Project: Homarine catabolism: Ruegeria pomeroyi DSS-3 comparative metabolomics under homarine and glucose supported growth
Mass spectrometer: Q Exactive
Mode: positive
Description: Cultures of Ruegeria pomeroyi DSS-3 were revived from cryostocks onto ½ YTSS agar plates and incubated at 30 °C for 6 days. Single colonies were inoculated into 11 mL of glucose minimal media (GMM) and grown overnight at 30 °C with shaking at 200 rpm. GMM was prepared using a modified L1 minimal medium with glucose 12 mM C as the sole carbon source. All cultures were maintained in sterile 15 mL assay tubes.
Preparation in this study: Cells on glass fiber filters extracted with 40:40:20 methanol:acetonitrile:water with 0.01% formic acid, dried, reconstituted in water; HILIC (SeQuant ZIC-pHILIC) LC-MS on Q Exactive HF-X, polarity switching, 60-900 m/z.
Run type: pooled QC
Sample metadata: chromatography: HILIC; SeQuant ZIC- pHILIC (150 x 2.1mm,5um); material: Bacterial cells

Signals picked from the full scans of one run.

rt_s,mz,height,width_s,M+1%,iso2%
1468,101.035,7.4e4,46,-,-
1468,204.124,2.8e4,10,-,-
1468,171.044,2.5e4,19,-,-
1468,318.112,2.2e4,9,-,-
1468,103.551,2.2e4,7,-,-
1469,153.114,7.4e4,19,-,-
1469,143.055,3.5e4,81,-,-
1469,195.088,3.0e4,13,-,-
1469,110.080,2.4e4,6,-,-
1470,125.045,5.5e4,19,-,-
1470,161.041,4.5e4,53,-,-
1470,172.108,3.7e4,11,-,-
1470,96.081,2.8e4,22,-,-
1471,83.015,8.0e4,25,-,-
1471,247.983,4.3e4,62,-,-
1471,139.075,3.2e4,37,-,-
1471,244.191,2.9e4,58,-,-
1471,114.075,2.9e4,45,-,-
1472,213.099,7.7e4,68,-,-
1472,140.005,5.2e4,5,-,-
1473,134.013,8.2e4,28,-,-
1473,240.998,6.6e4,135,-,-
1473,120.056,4.8e4,10,-,-
1473,177.072,4.6e4,35,-,-
1473,129.122,3.6e4,21,-,-
1473,123.075,3.3e4,21,-,-
1473,139.062,3.3e4,24,-,-
1473,123.100,2.4e4,17,-,-
1473,60.067,1.8e4,7,-,-
1474,112.062,9.1e4,12,-,-
1474,127.050,5.4e4,9,-,-
1474,179.061,5.0e4,23,-,-
1474,215.019,4.3e4,11,-,-
1474,169.145,3.9e4,20,-,-
1474,101.028,3.6e4,11,-,-
1474,104.050,3.6e4,40,-,-
1474,166.050,3.5e4,11,-,-
1474,184.037,3.3e4,9,-,-
1474,108.045,3.2e4,22,-,-
1474,98.080,3.0e4,14,-,-
1474,174.087,3.0e4,35,-,-
1474,74.044,2.0e4,12,-,-
1475,61.051,5.1e4,7,-,-
1475,331.011,4.7e4,17,-,-
1475,143.997,4.1e4,69,-,-
1475,60.082,3.6e4,6,-,-
1475,70.041,3.5e4,12,-,-
1475,137.981,2.8e4,42,-,-
1475,144.052,2.8e4,6,-,-
1475,137.071,2.7e4,28,-,-
1475,132.102,2.7e4,19,-,-
1475,224.055,2.6e4,6,-,-
1475,174.001,2.2e4,8,-,-
1476,144.113,1.2e5,11,-,-
1476,115.051,1.1e5,49,-,-
1476,138.091,5.4e4,14,-,-
1476,238.035,4.9e4,20,-,-
1476,157.109,3.9e4,6,-,-
1476,200.034,3.5e4,63,-,-
1476,143.093,3.5e4,18,-,-
1476,202.067,3.3e4,37,-,-
1476,104.084,3.3e4,11,-,-
1476,193.109,2.9e4,4,-,-
1476,182.093,2.3e4,8,-,-
1476,84.081,2.2e4,14,-,-
1477,161.050,1.2e5,118,-,-
1477,140.021,1.0e5,67,-,-
1477,171.960,6.5e4,126,-,-
1477,153.033,5.4e4,115,-,-
1477,111.081,3.9e4,4,-,-
1477,226.053,3.3e4,20,-,-
1477,174.113,2.9e4,20,-,-
1477,186.054,2.8e4,7,-,-
1477,122.045,2.8e4,17,-,-
1477,161.999,2.7e4,9,-,-
1477,283.954,2.5e4,23,-,-
1477,126.055,2.1e4,7,-,-
1478,85.040,9.8e4,32,-,-
1478,165.051,5.1e4,26,-,-
1478,185.024,4.8e4,26,-,-
1478,202.086,3.6e4,10,-,-
1478,97.051,3.4e4,26,-,-
1478,125.096,3.2e4,8,-,-
1478,108.081,3.2e4,22,-,-
1478,127.075,2.8e4,12,-,-
1478,123.081,2.8e4,36,-,-
1478,196.119,2.7e4,4,-,-
1478,173.001,2.5e4,4,-,-
1478,148.087,2.5e4,18,-,-
1479,127.050,5.2e4,15,-,-
1479,179.997,4.1e4,20,-,-
1479,100.064,3.6e4,7,-,-
1479,138.969,3.5e4,43,-,-
1479,236.953,3.0e4,42,-,-
1479,234.134,2.7e4,10,-,-
1480,227.242,4.3e4,26,-,-
1480,172.959,3.7e4,66,-,-
1480,156.983,3.3e4,25,-,-
1480,155.107,3.0e4,20,-,-
1480,187.978,2.6e4,9,-,-
1480,105.074,2.5e4,7,-,-
1480,123.066,2.2e4,12,-,-
1480,190.957,5.0e4,21,-,-
1480,157.980,4.4e4,66,-,-
1480,183.088,3.3e4,28,-,-
1482,176.026,7.1e4,67,-,-
1482,98.995,4.2e4,100,-,-
1482,187.057,3.8e4,23,-,-
1482,171.138,3.1e4,11,-,-
1482,150.066,2.8e4,7,-,-
1482,149.056,2.8e4,9,-,-
1482,125.020,2.6e4,12,-,-
1482,181.044,2.4e4,10,-,-
1482,172.097,2.4e4,8,-,-
1483,73.533,4.1e4,25,-,-
1483,247.961,3.4e4,72,-,-
1483,140.005,3.0e4,16,-,-
1483,183.102,2.5e4,15,-,-
1483,174.001,2.0e4,10,-,-
1484,161.059,9.1e4,53,-,-
1484,140.017,6.0e4,33,-,-
1484,259.009,4.6e4,204,-,-
1484,240.143,3.1e4,18,-,-
1484,226.022,2.9e4,15,-,-
1484,159.077,2.8e4,23,-,-
1484,199.170,2.6e4,18,-,-
1484,89.080,2.4e4,21,-,-
1484,157.122,2.4e4,12,-,-
1485,94.547,4.2e4,14,-,-
1485,82.027,3.6e4,15,-,-
1485,127.075,3.5e4,5,-,-
1486,146.030,3.7e4,54,-,-
1486,243.031,3.0e4,66,-,-
1486,177.027,2.6e4,8,-,-
1486,170.925,2.4e4,5,-,-
1486,176.103,2.2e4,5,-,-
1486,318.112,1.9e4,12,-,-
1487,158.154,2.5e4,7,-,-
1487,139.050,2.4e4,6,-,-
1487,99.068,2.0e4,5,-,-
1488,144.113,9.6e4,8,-,-
1488,150.977,2.4e4,15,-,-
1488,92.071,2.3e4,16,-,-
1489,128.019,7.5e4,65,-,-
1489,138.034,4.2e4,53,-,-
1489,97.065,3.7e4,8,-,-
1489,188.128,3.1e4,22,-,-
1489,108.058,2.4e4,7,-,-
1490,160.062,7.1e4,52,-,-
1490,259.148,3.6e4,23,-,-
1490,96.081,2.9e4,8,-,-
1490,104.908,2.8e4,19,-,-
1490,144.066,2.3e4,13,-,-
1490,114.956,2.3e4,16,-,-
1490,196.974,2.0e4,17,-,-
1491,241.155,4.8e4,53,-,-
1491,160.013,4.3e4,20,-,-
1491,195.065,3.9e4,58,-,-
1491,134.999,3.4e4,43,-,-
1491,83.038,2.9e4,17,-,-
1491,123.100,2.4e4,10,-,-
1491,76.065,2.2e4,8,-,-
1491,144.928,2.0e4,8,-,-
1492,239.964,5.1e4,79,-,-
1492,159.008,4.5e4,66,-,-
1492,216.006,3.2e4,8,-,-
1492,158.031,2.8e4,7,-,-
1493,178.023,2.1e4,7,-,-
1493,345.942,2.1e4,9,-,-
1493,112.040,2.1e4,11,-,-
1493,142.035,2.0e4,8,-,-
1494,130.933,6.7e4,23,-,-
1494,101.028,3.7e4,18,-,-
1494,203.994,2.5e4,10,-,-
1495,194.085,8.8e4,118,-,-
1495,96.958,8.3e4,134,-,-
1495,61.051,3.5e4,8,-,-
1495,149.060,2.2e4,5,-,-
1495,136.046,5.7e4,35,-,-
1495,238.988,2.9e4,8,-,-
1495,241.019,2.8e4,7,-,-
1495,172.116,2.2e4,7,-,-
1496,212.939,4.1e4,20,-,-
